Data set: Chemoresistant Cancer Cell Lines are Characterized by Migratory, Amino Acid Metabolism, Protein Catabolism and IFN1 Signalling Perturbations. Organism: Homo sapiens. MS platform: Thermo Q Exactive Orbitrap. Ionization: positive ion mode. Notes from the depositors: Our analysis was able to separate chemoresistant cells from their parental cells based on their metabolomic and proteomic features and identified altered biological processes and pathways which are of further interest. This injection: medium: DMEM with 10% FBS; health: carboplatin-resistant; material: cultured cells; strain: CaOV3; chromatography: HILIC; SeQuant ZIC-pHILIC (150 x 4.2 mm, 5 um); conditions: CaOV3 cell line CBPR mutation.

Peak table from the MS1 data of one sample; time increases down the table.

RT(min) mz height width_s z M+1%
14.48 702.904 1.4e6 15 - -
14.48 1172.715 1.4e6 12 - -
14.48 1016.846 1.3e6 11 - -
14.48 562.764 9.1e5 21 - -
14.48 506.804 9.0e5 20 - -
14.50 560.964 3.4e6 17 1 16
14.50 482.823 1.9e6 19 - -
14.50 130.069 1.3e6 8 - -
14.50 650.787 1.2e6 14 - -
14.50 908.838 1.1e6 23 - -
14.50 766.902 1.0e6 7 - -
14.50 682.920 9.0e5 15 - -
14.51 628.806 2.2e6 15 - -
14.51 128.940 2.0e6 18 - -
14.51 1062.714 1.9e6 19 - -
14.51 151.048 1.7e6 12 - -
14.51 212.053 1.6e6 10 - -
14.51 748.764 1.6e6 23 - -
14.51 1064.707 1.3e6 16 - -
14.51 128.994 1.3e6 9 - -
14.51 704.903 1.1e6 6 - -
14.51 132.038 8.8e5 5 - -
14.51 186.996 8.7e5 13 - -
14.51 956.855 8.7e5 13 - -
14.53 764.908 1.7e6 12 - -
14.53 980.725 1.7e6 15 - -
14.53 870.868 1.4e6 13 - -
14.53 440.830 1.3e6 17 - -
14.53 1168.675 1.3e6 15 - -
14.53 618.922 1.3e6 18 - -
14.53 1100.827 1.1e6 12 - -
14.53 992.820 9.5e5 15 - -
14.53 750.762 9.1e5 27 - -
14.53 1086.690 8.9e5 13 - -
14.54 596.942 4.5e6 19 1 15
14.54 680.924 2.1e6 15 - -
14.54 378.856 1.9e6 24 - -
14.54 462.839 1.6e6 20 - -
14.54 786.886 1.5e6 11 - -
14.54 896.745 1.3e6 19 - -
14.54 546.823 9.4e5 19 - -
14.54 916.731 9.4e5 20 - -
14.54 132.097 8.8e5 5 - -
14.54 454.347 8.7e5 42 - -
14.56 416.877 3.9e6 35 - -
14.56 334.866 3.0e6 25 - -
14.56 356.874 2.9e6 30 - -
14.56 664.783 2.8e6 23 - -
14.56 128.946 2.7e6 46 - -
14.56 544.828 2.5e6 22 - -
14.56 810.766 2.4e6 21 - -
14.56 440.857 2.1e6 23 - -
14.56 978.730 2.0e6 19 - -
14.56 608.821 2.0e6 19 - -
14.56 728.781 1.4e6 26 - -
14.56 566.805 1.3e6 20 - -
14.56 1038.832 9.9e5 12 - -
14.56 1170.673 9.9e5 14 - -
14.56 367.066 9.1e5 14 - -
14.57 460.841 4.3e6 23 - -
14.57 200.041 2.5e6 17 - -
14.57 524.840 2.5e6 21 - -
14.57 458.796 1.6e6 31 - -
14.57 418.874 1.4e6 28 - -
14.57 518.800 1.4e6 22 - -
14.57 906.845 1.3e6 8 - -
14.57 832.754 1.1e6 40 - -
14.57 128.915 1.1e6 18 - -
14.59 586.840 2.4e6 18 - -
14.59 894.747 1.8e6 22 - -
14.59 726.784 1.8e6 27 - -
14.59 1036.690 1.5e6 25 - -
14.59 1038.684 1.3e6 21 - -
14.59 389.049 9.2e5 14 - -
14.59 990.827 8.8e5 15 - -
14.60 642.801 3.3e6 30 - -
14.60 353.976 2.5e6 12 - -
14.60 334.891 2.2e6 36 - -
14.60 534.941 2.1e6 22 - -
14.60 582.798 1.7e6 28 - -
14.60 436.815 1.3e6 33 - -
14.60 499.960 1.0e6 16 - -
14.62 580.800 2.6e6 27 - -
14.62 110.072 1.9e6 25 - -
14.62 375.958 1.7e6 13 - -
14.62 331.994 1.7e6 15 - -
14.62 583.942 1.7e6 14 - -
14.62 437.959 1.6e6 11 - -
14.62 602.783 1.2e6 12 - -
14.62 251.945 1.1e6 27 - -
14.62 641.900 9.5e5 10 - -
14.62 605.923 8.6e5 12 - -
14.63 456.799 2.5e6 31 - -
14.63 644.798 2.1e6 32 - -
14.63 952.706 1.5e6 20 - -
14.63 415.977 1.4e6 13 - -
14.63 531.894 1.1e6 13 - -
14.65 269.994 5.4e6 15 - -
14.65 496.819 3.2e6 29 - -
14.65 309.986 2.1e6 13 - -
